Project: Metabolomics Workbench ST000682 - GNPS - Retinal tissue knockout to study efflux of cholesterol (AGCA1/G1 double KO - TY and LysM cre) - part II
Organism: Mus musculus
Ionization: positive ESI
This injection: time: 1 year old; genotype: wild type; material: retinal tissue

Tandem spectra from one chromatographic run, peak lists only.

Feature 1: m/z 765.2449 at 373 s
strong (>30%): 623.504 624.507
medium (5-30%): 580.539 626.142
weak (<5%): 313.274

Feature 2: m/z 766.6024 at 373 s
strong (>30%): 624.509 625.510
medium (5-30%): 581.542 623.505

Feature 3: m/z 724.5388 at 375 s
strong (>30%): 359.260 360.263 361.267 364.263 365.265 583.505
medium (5-30%): 366.268 484.275 582.499 706.515

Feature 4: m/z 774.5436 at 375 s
strong (>30%): 599.506
medium (5-30%): 313.276 633.524 740.522 774.549
weak (<5%): 716.564

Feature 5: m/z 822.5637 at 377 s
strong (>30%): 649.522
medium (5-30%): 184.073 637.557
weak (<5%): 185.076

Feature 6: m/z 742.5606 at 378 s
strong (>30%): 575.507 601.513
medium (5-30%): 184.074 314.278 599.505 600.509 716.559
weak (<5%): 313.274

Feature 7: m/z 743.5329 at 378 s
strong (>30%): 601.512 602.515 743.541
medium (5-30%): 184.074 313.275 314.277 575.505 599.502 600.506 716.557

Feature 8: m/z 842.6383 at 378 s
strong (>30%): 579.537 784.588
medium (5-30%): 184.074 657.575 701.542

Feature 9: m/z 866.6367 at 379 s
strong (>30%): 725.551 808.588 858.605
medium (5-30%): 184.074

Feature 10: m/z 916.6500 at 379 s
strong (>30%): 725.549 858.602 866.570 884.619
medium (5-30%): 184.072 808.586 916.654

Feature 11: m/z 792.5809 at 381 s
strong (>30%): 651.526 792.572
medium (5-30%): 184.074 579.536 607.559 650.524
weak (<5%): 649.519 734.569

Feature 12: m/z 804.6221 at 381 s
strong (>30%): 651.527 746.569 792.584
medium (5-30%): 184.073 607.559 649.519 650.524

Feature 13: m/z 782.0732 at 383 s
strong (>30%): 184.073
medium (5-30%): 731.607
weak (<5%): 125.000 713.596

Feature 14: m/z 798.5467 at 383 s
strong (>30%): 786.594
medium (5-30%): 184.073 185.076

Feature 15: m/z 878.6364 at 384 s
strong (>30%): 834.604
medium (5-30%): 184.074
weak (<5%): 820.588

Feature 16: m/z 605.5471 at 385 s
strong (>30%): 117.011 575.301 605.554
medium (5-30%): 347.178 428.276

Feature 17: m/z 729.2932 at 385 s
strong (>30%): 605.312 605.558
medium (5-30%): 575.308

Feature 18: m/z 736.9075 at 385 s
strong (>30%): 184.074
medium (5-30%): 185.077 186.078 734.573

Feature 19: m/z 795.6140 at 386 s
strong (>30%): 579.535 772.585
medium (5-30%): 606.554 625.518 778.561
weak (<5%): 184.074

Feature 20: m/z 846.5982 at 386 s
strong (>30%): 579.536
medium (5-30%): 606.557 772.585 778.563 795.595 846.600

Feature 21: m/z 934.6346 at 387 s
strong (>30%): 579.534 934.636
medium (5-30%): 184.073 778.560 846.599
weak (<5%): 606.557 772.586 795.595

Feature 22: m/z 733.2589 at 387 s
strong (>30%): 184.073
medium (5-30%): 185.077 186.077
weak (<5%): 731.605

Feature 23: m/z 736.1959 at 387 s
strong (>30%): 184.073 185.076
medium (5-30%): 186.078 732.613 733.616

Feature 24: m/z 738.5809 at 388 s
strong (>30%): 184.074 736.578 738.582
medium (5-30%): 185.077 186.078 735.574
weak (<5%): 187.081

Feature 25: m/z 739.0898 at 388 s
strong (>30%): 184.073 185.076 186.077 736.573
medium (5-30%): 187.081 735.574

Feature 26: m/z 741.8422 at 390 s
strong (>30%): 311.257 674.510
medium (5-30%): 364.263 533.493 601.522

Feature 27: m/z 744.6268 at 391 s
strong (>30%): 184.074 603.525 674.509
medium (5-30%): 185.076 311.259 601.520 602.528 726.588 741.577 742.554

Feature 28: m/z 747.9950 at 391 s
strong (>30%): 364.263 385.275 607.511
medium (5-30%): 508.285
weak (<5%): 279.270 730.520 744.590

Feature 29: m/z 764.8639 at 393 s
strong (>30%): 184.073 760.588
medium (5-30%): 185.076 186.078 187.080 579.538 623.500
weak (<5%): 125.000

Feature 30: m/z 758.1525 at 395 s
strong (>30%): 184.073 609.524
medium (5-30%): 750.541
weak (<5%): 185.075
